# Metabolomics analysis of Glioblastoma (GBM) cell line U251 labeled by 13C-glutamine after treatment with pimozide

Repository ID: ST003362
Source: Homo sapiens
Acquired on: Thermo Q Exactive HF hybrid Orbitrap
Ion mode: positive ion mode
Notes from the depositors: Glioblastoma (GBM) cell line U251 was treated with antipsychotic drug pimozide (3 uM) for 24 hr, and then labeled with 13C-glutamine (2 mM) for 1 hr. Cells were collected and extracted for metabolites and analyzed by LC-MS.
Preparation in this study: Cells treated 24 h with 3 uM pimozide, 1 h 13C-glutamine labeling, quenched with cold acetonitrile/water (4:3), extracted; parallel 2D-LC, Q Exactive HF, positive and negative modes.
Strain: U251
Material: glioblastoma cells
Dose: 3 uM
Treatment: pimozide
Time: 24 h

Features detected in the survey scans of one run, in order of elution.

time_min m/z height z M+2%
16.40 230.154 2.0e5 - -
16.40 137.096 1.8e5 - -
16.41 61.028 3.9e5 - -
16.41 343.135 1.7e5 - -
16.44 320.206 2.4e5 1 -
16.44 211.133 3.1e5 1 -
16.45 256.154 9.3e5 - -
16.45 318.190 6.0e5 1 -
16.47 228.138 1.1e6 - -
16.48 229.142 2.2e5 - -
16.48 241.203 1.8e5 - -
16.50 246.170 2.0e5 1 -
16.51 270.169 5.8e5 - -
16.52 113.096 2.9e5 1 -
16.53 253.143 4.3e5 1 -
16.55 313.161 2.3e5 - -
16.56 209.117 1.9e5 - -
16.56 141.091 2.0e5 - -
16.57 318.190 7.3e5 1 -
16.57 260.149 1.9e5 1 -
16.61 842.194 3.1e5 - -
16.62 323.146 3.4e5 1 -
16.62 841.524 3.1e5 - -
16.62 184.169 2.9e5 - -
16.62 200.164 2.8e5 - -
16.62 843.608 2.4e5 - -
16.62 166.159 2.0e5 - -
16.62 777.411 1.7e5 - -
16.62 843.440 1.6e5 3 -
16.62 841.608 5.0e5 2 -
16.62 268.130 4.6e5 - -
16.62 843.692 2.1e5 - -
16.62 843.524 1.8e5 - -
16.62 841.692 8.5e5 - -
16.62 777.102 2.8e5 - -
16.62 842.027 6.2e5 - -
16.63 841.860 9.8e5 - -
16.63 841.776 8.8e5 - -
16.63 777.257 2.5e5 - -
16.63 776.947 1.8e5 - -
16.63 841.944 9.4e5 - -
16.63 255.158 3.3e5 - -
16.63 777.180 3.1e5 - -
16.63 777.334 2.5e5 - -
16.63 269.136 2.4e5 - -
16.63 842.278 2.1e5 - -
16.63 247.153 5.7e5 - -
16.63 113.059 2.8e5 - -
16.63 155.106 2.7e5 1 -
16.63 777.025 2.2e5 - -
16.63 264.180 2.7e5 - -
16.64 304.157 4.2e5 1 -
16.65 184.206 2.0e5 - -
16.66 244.153 2.5e5 1 -
16.66 369.187 1.7e5 - -
16.66 245.126 3.6e5 1 -
16.66 223.144 2.1e5 1 -
16.66 163.111 6.3e5 1 -
16.67 283.152 2.2e5 - -
16.67 281.136 1.9e5 - -
16.67 246.170 1.9e5 - -
16.69 371.046 5.7e5 1 -
16.70 144.138 8.9e5 1 -
16.71 318.190 5.1e5 1 -
16.72 311.182 2.7e5 - -
16.73 232.136 1.3e6 1 5
16.73 415.072 2.0e5 - -
16.74 214.107 3.4e5 1 -
16.74 167.106 3.1e5 - -
16.76 293.195 7.7e5 - -
16.76 310.222 6.9e5 1 -
16.77 216.195 4.4e5 1 -
16.77 238.177 2.2e5 - -
16.79 384.295 3.4e5 - -
16.82 241.143 2.0e5 - -
16.82 192.175 1.7e5 - -
16.85 228.159 8.3e5 - -
16.86 211.133 6.6e5 - -
16.86 193.122 3.5e5 1 -
16.86 284.149 2.4e5 1 -
16.88 306.191 2.2e5 - -
16.89 225.148 2.3e5 1 -
16.91 272.149 3.8e5 1 -
16.92 169.086 4.0e5 1 -
16.92 249.109 2.4e5 - -
16.94 288.180 5.1e5 1 -
16.96 293.172 2.2e5 1 -
16.96 213.148 5.1e5 1 -
16.97 385.062 1.9e5 - -
16.97 272.185 1.8e5 - -
16.97 251.125 1.7e5 1 -
16.99 311.146 2.5e5 1 -
17.00 183.101 6.1e5 1 -
17.00 263.125 3.9e5 1 -
17.00 241.177 5.9e5 1 -
17.00 127.111 4.2e5 1 -
17.00 145.122 2.7e5 1 -
17.02 256.154 8.3e5 1 -
17.02 239.127 3.1e5 1 -
17.03 223.132 4.2e5 1 -
17.03 179.106 2.2e5 - -
17.05 295.151 3.2e5 1 -
17.05 327.177 1.6e5 - -
17.06 144.138 1.7e5 - -
17.06 158.154 2.7e5 1 -
17.06 368.240 1.9e5 1 -
17.06 346.258 1.7e5 1 -
17.07 286.164 1.8e5 - -
17.08 209.117 2.5e5 1 -
17.09 318.172 3.8e5 1 -
17.10 237.148 2.3e5 1 -
17.11 277.140 1.8e5 1 -
17.13 311.182 2.8e5 1 -
17.13 247.128 2.2e5 - -
17.13 121.101 2.5e5 - -
17.13 186.221 2.1e5 - -
17.14 198.185 1.3e6 1 -
17.14 180.174 8.5e5 1 -
17.14 275.232 4.8e5 1 -
17.14 208.169 4.1e5 1 -
17.14 163.148 3.3e5 - -
17.14 231.134 2.5e5 - -
17.14 209.153 2.2e5 - -
17.14 288.154 3.9e5 - -
17.14 289.248 3.2e5 1 -
17.14 487.374 3.1e5 1 -
17.14 181.159 3.1e5 - -
17.14 245.175 2.7e5 - -
17.14 63.707 2.6e5 - -
17.14 95.085 2.3e5 - -
17.14 227.164 2.3e5 - -
17.14 316.175 2.1e5 - -
17.14 346.112 1.8e5 - -
17.14 63.705 1.8e5 - -
17.14 124.112 1.6e5 - -
17.14 156.138 8.1e5 - -
17.14 74.096 3.2e5 - -
17.14 334.185 2.8e5 - -
17.14 84.081 2.7e5 - -
17.14 66.325 2.3e5 - -
17.14 339.140 2.0e5 - -
17.14 302.243 1.7e5 - -
17.14 74.060 4.1e5 - -
17.14 200.164 2.6e5 - -
17.14 271.154 1.7e5 - -
17.17 196.141 4.2e5 - -
17.17 214.152 2.6e5 - -
17.17 177.127 2.4e5 1 -
17.17 137.096 2.7e5 - -
17.17 149.132 2.0e5 - -
17.17 74.060 3.0e5 - -
17.18 235.130 3.6e5 1 -
17.18 178.159 1.7e5 - -
17.19 318.190 2.4e5 1 -
17.19 323.146 2.1e5 1 -
17.20 279.156 2.5e5 - -
17.23 277.141 2.9e5 1 -
17.23 246.169 1.7e5 - -
17.25 260.185 3.9e5 1 -
17.27 271.202 7.3e5 1 4
17.27 254.174 5.0e5 1 -
17.27 200.164 3.4e5 1 -
17.27 276.157 1.7e5 1 -
17.29 232.190 2.3e5 1 -
17.30 321.167 1.7e5 - -
17.31 214.180 5.3e5 - -
17.31 334.185 2.0e5 - -
17.31 228.159 4.4e5 1 -
17.31 236.162 3.3e5 - -
17.33 248.147 1.7e5 - -
17.34 209.153 1.8e5 1 -
17.35 265.141 2.5e5 1 -
17.38 280.175 5.1e5 - -
17.38 101.060 1.7e5 - -
17.40 353.193 1.9e5 1 -
17.42 191.164 9.0e5 1 -
17.43 300.180 5.7e5 1 -
17.43 223.132 2.7e5 - -
17.43 305.135 1.7e5 1 -
17.43 239.164 4.7e5 1 -
17.45 158.154 3.8e5 1 -
17.45 343.114 1.9e5 1 -
17.46 285.203 3.4e5 - -
17.47 297.168 1.8e5 1 -
17.49 462.235 6.7e5 1 6
17.49 172.169 2.5e5 1 -
17.50 327.140 5.1e5 - -
17.51 322.185 5.1e5 - -
17.51 187.126 8.8e5 - -
17.51 269.174 2.3e5 - -
17.52 368.263 4.2e5 - -
17.53 219.174 1.1e6 1 -
17.53 272.185 2.8e5 1 -
17.54 332.188 8.2e5 1 -
17.55 237.148 3.3e5 1 -
17.55 351.177 1.9e5 1 -
17.56 401.178 3.4e5 - -
17.58 304.175 1.9e5 1 -
17.60 185.153 6.6e5 1 -
17.60 167.143 5.4e5 1 -
